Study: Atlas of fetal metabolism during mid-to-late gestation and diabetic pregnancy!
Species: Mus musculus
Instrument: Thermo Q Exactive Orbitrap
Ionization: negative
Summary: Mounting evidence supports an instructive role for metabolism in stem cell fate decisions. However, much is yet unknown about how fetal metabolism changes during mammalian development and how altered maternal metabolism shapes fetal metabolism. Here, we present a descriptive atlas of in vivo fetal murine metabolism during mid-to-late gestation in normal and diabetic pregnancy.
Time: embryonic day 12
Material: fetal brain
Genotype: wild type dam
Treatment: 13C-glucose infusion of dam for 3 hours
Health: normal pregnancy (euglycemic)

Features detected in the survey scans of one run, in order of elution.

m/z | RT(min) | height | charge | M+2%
146.044 | 12.59 | 1.5e5 | - | -
685.094 | 12.59 | 1.5e5 | 1 | -
324.074 | 12.59 | 1.5e5 | 1 | 12
320.215 | 12.59 | 9.3e4 | - | -
358.017 | 12.59 | 7.8e4 | - | -
358.007 | 12.59 | 7.6e4 | - | -
502.011 | 12.59 | 7.4e4 | - | -
319.912 | 12.59 | 7.2e4 | - | -
182.954 | 12.59 | 7.1e4 | - | -
196.060 | 12.59 | 5.7e4 | - | -
284.040 | 12.59 | 5.7e4 | - | -
984.178 | 12.59 | 5.6e4 | - | -
707.071 | 12.59 | 4.8e4 | 1 | -
490.123 | 12.59 | 4.7e4 | - | -
302.032 | 12.59 | 4.7e4 | - | -
423.037 | 12.59 | 4.6e4 | - | -
320.091 | 12.59 | 4.6e4 | - | -
302.065 | 12.59 | 4.5e4 | - | -
362.029 | 12.59 | 3.6e4 | - | -
761.087 | 12.59 | 3.6e4 | - | -
346.057 | 12.59 | 3.5e4 | - | -
665.088 | 12.59 | 3.5e4 | - | -
150.520 | 12.59 | 3.5e4 | - | -
380.000 | 12.59 | 3.0e4 | - | -
852.215 | 12.59 | 2.8e4 | - | -
380.027 | 12.59 | 2.8e4 | - | -
398.037 | 12.59 | 2.4e4 | - | -
73.680 | 12.59 | 2.4e4 | - | -
874.196 | 12.59 | 2.3e4 | - | -
723.042 | 12.59 | 2.3e4 | - | -
687.070 | 12.59 | 1.9e4 | - | -
126.054 | 12.59 | 1.8e4 | - | -
152.070 | 12.59 | 1.6e4 | - | -
75.513 | 12.59 | 1.6e4 | - | -
156.011 | 12.59 | 1.2e4 | - | -
231.005 | 12.59 | 1.1e4 | - | -
297.242 | 12.59 | 1.1e4 | - | -
221.181 | 12.59 | 1.0e4 | - | -
455.983 | 12.59 | 1.0e4 | - | -
139.013 | 12.59 | 9.1e3 | - | -
